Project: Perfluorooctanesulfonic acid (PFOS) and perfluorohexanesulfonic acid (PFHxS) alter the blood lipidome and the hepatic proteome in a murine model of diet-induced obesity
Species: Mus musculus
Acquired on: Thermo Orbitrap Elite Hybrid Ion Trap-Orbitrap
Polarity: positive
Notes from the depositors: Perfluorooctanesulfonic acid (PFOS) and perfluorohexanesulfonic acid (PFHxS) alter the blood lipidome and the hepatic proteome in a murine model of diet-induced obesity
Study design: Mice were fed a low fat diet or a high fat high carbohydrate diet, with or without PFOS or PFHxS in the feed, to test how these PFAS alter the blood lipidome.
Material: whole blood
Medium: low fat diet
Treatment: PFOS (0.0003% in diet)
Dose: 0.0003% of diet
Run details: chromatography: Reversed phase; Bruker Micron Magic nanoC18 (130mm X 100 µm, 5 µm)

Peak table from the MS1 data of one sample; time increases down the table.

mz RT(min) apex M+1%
429.631 42.64 8.5e2 -
354.623 42.70 2.4e3 -
355.501 42.70 2.2e3 -
355.349 42.70 1.8e3 -
449.121 42.73 9.7e2 -
595.583 42.78 2.0e3 -
875.178 42.78 1.0e3 -
982.255 42.82 1.4e3 -
414.057 42.82 1.2e3 -
395.367 42.85 1.1e3 -
1297.360 42.85 1.1e3 -
983.255 42.87 1.5e3 -
428.584 42.87 1.2e3 -
383.243 42.87 1.0e3 -
470.081 42.94 8.5e3 -
619.096 42.94 6.2e3 41
610.182 42.94 5.4e3 -
679.154 42.94 4.3e3 45
840.439 42.94 3.2e3 55
785.145 42.94 3.0e3 -
513.143 42.94 2.6e3 -
704.191 42.94 1.7e3 -
612.181 42.94 1.6e3 -
915.190 42.94 1.6e3 -
547.094 42.94 1.5e3 -
1151.324 42.94 1.3e3 -
473.024 42.94 1.1e3 -
373.103 43.02 2.4e4 -
669.154 43.02 6.9e3 -
671.151 43.02 2.9e3 -
613.164 43.02 2.0e3 -
1156.277 43.02 1.9e3 -
695.131 43.02 1.8e3 -
367.336 43.02 1.7e3 -
810.599 43.02 1.5e3 -
384.987 43.02 1.5e3 -
578.156 43.02 1.5e3 -
988.212 43.02 1.3e3 -
354.718 43.09 2.5e3 -
354.193 43.16 5.6e3 -
413.324 43.16 3.9e3 -
427.923 43.16 3.2e3 -
545.115 43.16 2.7e3 -
354.734 43.16 2.2e3 -
355.581 43.16 2.0e3 -
361.067 43.16 1.6e3 -
642.068 43.16 1.3e3 -
469.081 43.23 3.0e4 -
471.077 43.23 5.9e3 30
670.155 43.23 4.0e3 -
354.603 43.23 2.6e3 -
355.377 43.23 2.2e3 -
354.699 43.23 1.8e3 -
488.125 43.23 1.7e3 -
1171.254 43.23 1.5e3 -
355.552 43.29 2.9e3 -
355.524 43.29 2.7e3 -
355.419 43.29 2.2e3 -
354.614 43.29 2.0e3 -
610.985 43.29 2.0e3 -
355.567 43.29 1.9e3 -
354.681 43.36 2.1e3 -
409.115 43.40 6.2e3 -
434.087 43.40 4.0e3 -
360.067 43.40 3.4e3 -
355.483 43.40 2.9e3 -
354.675 43.40 2.1e3 -
429.602 43.40 1.7e3 -
354.597 43.47 1.4e3 -
412.133 43.52 2.2e3 -
385.117 43.52 1.9e3 -
366.373 43.59 5.1e3 -
355.338 43.59 4.6e3 -
355.516 43.59 4.0e3 -
405.961 43.59 3.4e3 -
1099.255 43.59 3.2e3 -
355.503 43.59 3.0e3 -
354.799 43.59 2.6e3 -
623.076 43.59 2.4e3 -
982.255 43.59 2.4e3 -
367.336 43.59 2.3e3 -
453.218 43.65 3.0e3 -
560.131 43.73 6.7e3 -
858.204 43.73 3.5e3 -
981.277 43.73 3.4e3 -
1224.341 43.73 2.8e3 -
420.030 43.73 2.2e3 -
527.158 43.80 1.3e4 33
453.140 43.80 1.0e4 -
417.040 43.91 1.7e4 -
355.400 43.91 4.1e3 -
355.331 43.91 3.2e3 -
354.739 43.91 3.1e3 -
355.567 43.91 3.1e3 -
354.634 43.91 2.7e3 -
369.352 43.99 1.8e4 34
411.097 43.99 3.7e3 -
419.038 43.99 3.5e3 -
355.348 43.99 3.3e3 -
355.599 43.99 3.2e3 -
